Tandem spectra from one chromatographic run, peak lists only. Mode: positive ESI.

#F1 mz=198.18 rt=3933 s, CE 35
66.88 ... 17
68.93 ... 36
69.87 ... 10
70.86 ... 12
71.95 ... 13
78.77 ... 23
80.91 ... 51
82.87 ... 100
85.01 ... 13
85.94 ... 17
92.93 ... 47
94.96 ... 42
95.97 ... 10
96.95 ... 96
99.33 ... 10
100.00 ... 39
106.91 ... 55
108.96 ... 15
110.03 ... 14
110.93 ... 40
113.99 ... 30
121.03 ... 46
123.05 ... 9
123.97 ... 19
125.08 ... 14
128.07 ... 26
134.99 ... 14
137.93 ... 11
139.01 ... 8
151.95 ... 14
153.92 ... 13
156.11 ... 11
156.91 ... 8
163.16 ... 11
169.94 ... 9
180.01 ... 50

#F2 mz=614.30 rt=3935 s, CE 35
238.05 ... 10
239.12 ... 7
259.16 ... 19
260.23 ... 10
265.99 ... 25
267.07 ... 21
285.19 ... 58
286.09 ... 25
293.11 ... 9
294.04 ... 4
302.24 ... 5
321.24 ... 4
329.21 ... 5
330.08 ... 7
339.34 ... 4
355.22 ... 25
356.31 ... 10
404.31 ... 5
406.49 ... 4
407.33 ... 4
417.41 ... 15
418.35 ... 16
432.09 ... 59
433.29 ... 70
456.14 ... 4
500.14 ... 10
501.19 ... 21
528.28 ... 27
529.24 ... 34
570.18 ... 33
571.20 ... 100
585.54 ... 6
586.37 ... 23
595.33 ... 4
596.38 ... 37
597.31 ... 35

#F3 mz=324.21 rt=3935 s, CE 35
212.06 ... 3
268.14 ... 100

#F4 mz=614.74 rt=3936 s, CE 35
182.15 ... 3
188.97 ... 5
239.16 ... 3
259.23 ... 17
260.23 ... 11
265.13 ... 3
266.04 ... 15
266.97 ... 11
285.17 ... 19
286.23 ... 25
293.15 ... 5
294.14 ... 8
303.43 ... 3
329.19 ... 5
330.18 ... 4
355.25 ... 13
356.27 ... 12
405.40 ... 3
417.24 ... 10
418.36 ... 15
432.25 ... 12
433.24 ... 40
447.22 ... 3
483.22 ... 3
500.86 ... 13
501.67 ... 8
502.37 ... 4
528.68 ... 14
529.31 ... 21
530.28 ... 6
571.18 ... 100
572.25 ... 10
578.22 ... 3
586.31 ... 7
596.28 ... 20
597.33 ... 20

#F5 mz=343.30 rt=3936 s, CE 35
240.24 ... 100
325.22 ... 64

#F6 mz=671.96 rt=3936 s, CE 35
270.86 ... 32
281.34 ... 46
329.01 ... 36
371.21 ... 24
381.93 ... 46
383.35 ... 29
393.40 ... 29
405.31 ... 34
423.33 ... 30
428.34 ... 39
437.67 ... 29
467.28 ... 62
484.14 ... 43
491.38 ... 21
495.19 ... 36
497.43 ... 23
501.02 ... 20
509.36 ... 44
522.77 ... 35
525.15 ... 32
529.51 ... 26
537.43 ... 28
541.49 ... 50
567.19 ... 39
572.45 ... 54
583.81 ... 50
594.31 ... 26
597.34 ... 30
598.23 ... 52
611.35 ... 45
627.44 ... 41
635.37 ... 32
639.10 ... 41
641.98 ... 86
648.46 ... 24
653.24 ... 100

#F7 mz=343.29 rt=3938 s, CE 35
240.20 ... 100
325.21 ... 51

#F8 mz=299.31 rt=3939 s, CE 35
281.19 ... 8
282.28 ... 100

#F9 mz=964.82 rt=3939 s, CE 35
565.47 ... 17
659.29 ... 27
742.37 ... 63
895.86 ... 44
904.83 ... 100
906.79 ... 20
917.60 ... 25

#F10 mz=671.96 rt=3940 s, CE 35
197.19 ... 10
253.12 ... 9
280.15 ... 14
295.21 ... 18
299.27 ... 20
303.92 ... 12
320.65 ... 9
327.41 ... 11
369.12 ... 54
393.27 ... 15
397.54 ... 19
399.14 ... 12
458.29 ... 18
465.47 ... 15
481.42 ... 12
483.38 ... 12
499.23 ... 24
509.29 ... 10
539.21 ... 16
541.35 ... 15
548.86 ... 14
559.90 ... 16
575.88 ... 30
583.44 ... 23
586.39 ... 20
613.57 ... 12
625.40 ... 16
626.80 ... 11
628.19 ... 15
630.79 ... 10
635.46 ... 19
639.52 ... 100
649.33 ... 39
653.07 ... 48
653.95 ... 63
654.70 ... 20

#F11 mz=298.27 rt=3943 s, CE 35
280.26 ... 100

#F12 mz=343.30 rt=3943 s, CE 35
240.21 ... 100
325.23 ... 52

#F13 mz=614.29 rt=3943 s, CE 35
188.07 ... 8
249.08 ... 10
251.25 ... 7
259.40 ... 26
260.25 ... 18
266.08 ... 20
267.21 ... 9
285.10 ... 10
286.03 ... 13
292.93 ... 14
294.07 ... 10
317.66 ... 8
355.03 ... 8
363.36 ... 11
418.30 ... 21
432.18 ... 25
433.23 ... 29
452.21 ... 14
463.21 ... 8
473.96 ... 11
486.10 ... 11
500.30 ... 9
501.35 ... 40
519.09 ... 12
526.66 ... 10
529.31 ... 30
534.70 ... 8
553.79 ... 13
567.84 ... 12
570.18 ... 24
571.27 ... 100
579.35 ... 15
584.07 ... 18
595.69 ... 78
596.53 ... 36
597.37 ... 8

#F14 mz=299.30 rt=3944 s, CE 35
281.24 ... 66
282.34 ... 100

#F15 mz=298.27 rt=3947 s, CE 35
281.24 ... 100
282.28 ... 38

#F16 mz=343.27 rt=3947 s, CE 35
240.18 ... 100
307.26 ... 4
325.21 ... 92

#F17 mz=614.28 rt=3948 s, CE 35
176.96 ... 33
238.02 ... 16
266.16 ... 28
280.21 ... 53
285.37 ... 14
286.19 ... 29
293.10 ... 14
294.42 ... 29
296.06 ... 15
298.47 ... 82
299.21 ... 35
355.43 ... 42
379.42 ... 17
393.13 ... 20
400.12 ... 18
415.18 ... 22
418.47 ... 70
428.22 ... 19
432.37 ... 100
433.33 ... 35
473.39 ... 37
482.34 ... 16
501.35 ... 32
503.58 ... 14
524.40 ... 18
528.88 ... 15
540.24 ... 15
551.32 ... 27
554.01 ... 21
567.85 ... 38
571.42 ... 77
581.73 ... 17
594.92 ... 23
595.77 ... 51
596.44 ... 25
597.31 ... 87

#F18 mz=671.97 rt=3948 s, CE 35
194.21 ... 6
250.24 ... 10
280.33 ... 41
281.24 ... 42
298.13 ... 74
299.18 ... 100
303.12 ... 13
327.05 ... 12
331.23 ... 9
343.19 ... 6
345.29 ... 15
369.13 ... 18
381.47 ... 8
407.21 ... 8
413.25 ... 11
426.28 ... 7
449.11 ... 10
465.20 ... 7
472.95 ... 8
496.40 ... 7
509.76 ... 7
510.42 ... 16
558.04 ... 7
572.71 ... 11
583.56 ... 7
599.83 ... 17
607.23 ... 6
610.43 ... 10
611.44 ... 10
614.30 ... 22
615.27 ... 7
623.18 ... 9
653.36 ... 12
654.05 ... 6
656.85 ... 9
662.58 ... 13

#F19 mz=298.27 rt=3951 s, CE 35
281.24 ... 100
282.35 ... 4

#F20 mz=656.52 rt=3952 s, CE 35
245.08 ... 3
274.17 ... 3
280.23 ... 80
298.18 ... 100
300.12 ... 4
349.22 ... 5
358.37 ... 2
372.38 ... 2
406.09 ... 2
413.28 ... 3
430.37 ... 3
433.25 ... 4
434.18 ... 3
439.15 ... 7
448.05 ... 4
459.95 ... 3
460.63 ... 4
507.66 ... 7
517.06 ... 2
521.13 ... 7
543.24 ... 3
552.23 ... 5
557.72 ... 2
569.14 ... 6
578.96 ... 11
596.31 ... 2
597.03 ... 7
612.30 ... 3
617.44 ... 5
620.43 ... 7
635.29 ... 3
638.21 ... 12
639.16 ... 11
647.93 ... 5

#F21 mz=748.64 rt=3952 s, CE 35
280.31 ... 42
281.44 ... 3
298.30 ... 100
299.32 ... 6
300.24 ... 5
371.30 ... 3
416.46 ... 2
450.19 ... 6
451.02 ... 8
453.08 ... 4
495.29 ... 8
515.47 ... 6
522.28 ... 9
525.88 ... 11
575.04 ... 6
576.45 ... 3
608.15 ... 11
635.55 ... 4
651.45 ... 6
658.38 ... 10
676.72 ... 5
699.89 ... 16
702.09 ... 15
706.50 ... 22
707.39 ... 4
711.42 ... 14
712.26 ... 9
730.07 ... 27
748.99 ... 7

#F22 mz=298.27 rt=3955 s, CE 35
281.24 ... 100
282.27 ... 3

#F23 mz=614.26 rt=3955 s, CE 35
221.06 ... 9
252.11 ... 7
280.21 ... 39
293.08 ... 6
295.08 ... 6
298.23 ... 100
307.31 ... 6
309.39 ... 6
329.02 ... 9
354.10 ... 8
367.44 ... 13
369.58 ... 6
395.81 ... 12
405.33 ... 8
415.06 ... 10
426.52 ... 7
429.54 ... 10
433.45 ... 16
434.33 ... 20
481.14 ... 8
482.05 ... 7
494.95 ... 20
507.99 ... 6
524.46 ... 10
529.39 ... 7
537.84 ... 7
539.73 ... 9
555.44 ... 6
560.30 ... 8
570.63 ... 9
586.57 ... 22
592.52 ... 22
595.37 ... 24
596.49 ... 43
597.28 ... 19
605.41 ... 15

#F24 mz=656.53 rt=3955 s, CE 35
199.18 ... 4
216.31 ... 4
245.10 ... 3
250.27 ... 2
266.95 ... 3
280.41 ... 59
298.26 ... 100
299.38 ... 10
310.16 ... 8
330.30 ... 3
343.29 ... 3
346.45 ... 5
369.53 ... 3
371.52 ... 5
426.41 ... 3
442.13 ... 7
452.50 ... 2
468.21 ... 5
508.28 ... 3
524.25 ... 4
551.97 ... 4
567.95 ... 2
585.21 ... 5
595.46 ... 4
610.53 ... 3
612.66 ... 3
614.99 ... 6
618.16 ... 3
619.52 ... 3
621.34 ... 2
635.93 ... 2
638.20 ... 14
639.13 ... 6

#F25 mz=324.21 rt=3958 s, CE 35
212.09 ... 3
268.14 ... 100
306.24 ... 2

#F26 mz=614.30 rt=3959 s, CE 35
197.97 ... 18
203.28 ... 9
223.25 ... 9
235.62 ... 39
238.95 ... 16
266.13 ... 8
268.77 ... 19
280.40 ... 48
298.22 ... 100
324.77 ... 10
363.09 ... 9
384.60 ... 9
400.28 ... 13
419.37 ... 12
433.75 ... 37
442.40 ... 14
478.13 ... 21
484.45 ... 8
485.49 ... 22
489.50 ... 10
501.25 ... 27
509.99 ... 12
512.68 ... 9
526.15 ... 11
533.42 ... 33
535.32 ... 13
540.42 ... 12
559.82 ... 13
564.58 ... 9
571.40 ... 12
572.43 ... 11
576.06 ... 9
577.96 ... 24
581.52 ... 17
585.55 ... 15
596.28 ... 66

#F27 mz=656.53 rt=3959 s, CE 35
280.35 ... 30
298.20 ... 100
299.47 ... 4
308.34 ... 10
354.10 ... 3
372.98 ... 3
390.45 ... 7
424.61 ... 4
455.62 ... 2
462.15 ... 4
466.50 ... 2
477.03 ... 3
483.47 ... 3
525.44 ... 4
536.10 ... 2
550.30 ... 3
552.63 ... 4
554.82 ... 6
583.27 ... 3
585.67 ... 4
591.96 ... 5
598.51 ... 6
601.19 ... 11
605.34 ... 8
612.17 ... 10
613.74 ... 4
620.04 ... 3
626.04 ... 3
634.51 ... 10
638.32 ... 26
639.21 ... 11
656.52 ... 7

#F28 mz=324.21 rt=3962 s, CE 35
212.08 ... 4
268.15 ... 100
306.15 ... 3

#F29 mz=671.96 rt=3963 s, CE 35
270.66 ... 11
280.42 ... 57
281.29 ... 32
287.18 ... 12
298.19 ... 61
299.13 ... 100
312.12 ... 11
337.16 ... 13
339.39 ... 11
356.26 ... 11
388.85 ... 16
423.26 ... 20
429.15 ... 17
432.34 ... 12
434.41 ... 16
439.21 ... 17
472.28 ... 11
523.42 ... 19
528.71 ... 22
539.33 ... 11
540.59 ... 21
541.32 ... 31
550.99 ... 21
569.76 ... 20
574.34 ... 12
584.40 ... 13
597.21 ... 66
613.49 ... 23
614.62 ... 28
625.47 ... 26
634.28 ... 13
639.17 ... 12
644.91 ... 15
651.78 ... 19
653.63 ... 84
672.10 ... 27

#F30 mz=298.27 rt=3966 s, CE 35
263.26 ... 2
280.22 ... 100

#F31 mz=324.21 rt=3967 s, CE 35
212.08 ... 3
268.12 ... 100
306.18 ... 3

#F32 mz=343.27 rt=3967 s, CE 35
240.21 ... 8
307.33 ... 3
325.21 ... 100

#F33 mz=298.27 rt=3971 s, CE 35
280.25 ... 100

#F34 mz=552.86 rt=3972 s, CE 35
209.14 ... 3
224.16 ... 2
276.95 ... 4
323.06 ... 4
328.08 ... 2
345.26 ... 5
381.21 ... 5
393.38 ... 6
395.38 ... 2
409.31 ... 2
423.47 ... 3
447.38 ... 2
449.05 ... 19
452.51 ... 3
455.01 ... 2
462.58 ... 2
478.14 ... 3
496.29 ... 2
503.97 ... 4
504.60 ... 4
507.50 ... 6
516.94 ... 7
534.12 ... 16
535.10 ... 100
536.07 ... 3
542.96 ... 2
543.57 ... 2

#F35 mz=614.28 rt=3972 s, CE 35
237.41 ... 16
250.36 ... 23
259.20 ... 14
287.98 ... 21
296.88 ... 17
323.18 ... 18
329.48 ... 15
348.18 ... 40
351.08 ... 14
371.07 ... 20
418.39 ... 16
425.23 ... 23
429.74 ... 21
433.34 ... 26
474.20 ... 16
478.23 ... 13
481.63 ... 31
483.23 ... 17
498.79 ... 14
506.23 ... 16
528.96 ... 27
540.38 ... 13
545.87 ... 11
562.55 ... 17
567.62 ... 12
569.39 ... 25
570.41 ... 23
571.29 ... 20
573.26 ... 17
575.60 ... 24
578.39 ... 48
579.09 ... 15
586.83 ... 52
595.95 ... 100
596.68 ... 51
614.64 ... 30

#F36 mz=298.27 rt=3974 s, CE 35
263.25 ... 3
280.24 ... 100

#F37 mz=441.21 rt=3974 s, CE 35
168.98 ... 3
204.40 ... 3
205.06 ... 9
223.12 ... 6
237.10 ... 3
241.09 ... 100
266.97 ... 3
293.05 ... 3
295.30 ... 95
305.24 ... 2
313.24 ... 4
367.22 ... 4
367.96 ... 4
369.21 ... 16
383.29 ... 5
423.22 ... 18

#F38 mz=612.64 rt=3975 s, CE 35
220.26 ... 20
279.24 ... 16
281.01 ... 16
298.25 ... 22
302.95 ... 18
329.15 ... 15
333.29 ... 21
356.17 ... 17
382.97 ... 12
400.50 ... 12
411.56 ... 13
440.28 ... 12
448.20 ... 14
450.15 ... 67
466.02 ... 33
481.39 ... 18
497.20 ... 13
510.24 ... 33
518.41 ... 12
524.20 ... 24
532.25 ... 25
533.51 ... 54
538.68 ... 45
552.38 ... 18
553.50 ... 20
554.53 ... 24
557.96 ... 18
563.76 ... 15
567.55 ... 22
568.60 ... 13
576.46 ... 15
582.92 ... 52
590.25 ... 38
594.48 ... 100
595.51 ... 17
612.46 ... 17

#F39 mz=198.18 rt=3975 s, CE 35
66.83 ... 10
68.90 ... 52
69.84 ... 11
70.87 ... 15
71.92 ... 26
78.92 ... 22
80.85 ... 47
82.00 ... 8
82.89 ... 100
84.15 ... 7
84.82 ... 9
85.91 ... 15
92.92 ... 35
94.95 ... 49
96.86 ... 100
99.86 ... 36
106.93 ... 56
108.89 ... 20
110.76 ... 52
113.97 ... 33
120.99 ... 64
123.07 ... 9
124.06 ... 10
125.00 ... 17
128.04 ... 34
135.05 ... 14
137.97 ... 15
139.05 ... 12
152.01 ... 18
153.96 ... 12
155.95 ... 15
162.53 ... 11
163.14 ... 9
168.00 ... 7
170.07 ... 12
180.12 ... 65

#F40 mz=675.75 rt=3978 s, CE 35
215.98 ... 11
226.14 ... 14
275.26 ... 12
299.13 ... 19
305.27 ... 21
309.23 ... 17
314.07 ... 13
366.91 ... 24
383.49 ... 19
399.50 ... 22
403.30 ... 13
452.95 ... 18
476.08 ... 40
479.38 ... 22
515.46 ... 20
516.50 ... 22
545.79 ... 17
549.15 ... 34
554.55 ... 13
577.59 ... 20
585.66 ... 24
588.18 ... 20
599.40 ... 27
601.63 ... 17
603.51 ... 13
617.58 ... 12
618.33 ... 36
629.35 ... 13
629.98 ... 14
631.58 ... 19
637.76 ... 24
640.07 ... 16
644.44 ... 20
647.37 ... 43
657.04 ... 100
661.20 ... 14

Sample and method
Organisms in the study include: Daucus carota, Capsicum annuum, Malus pumila, Brassica oleracea var. italica
Acquired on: LTQ-FT (Thermo Fisher Scientific)
Sample: organism: Citrus sinensis; isolate: KDRI2022_SE62_KP011; tissue: peeled fruit
Title: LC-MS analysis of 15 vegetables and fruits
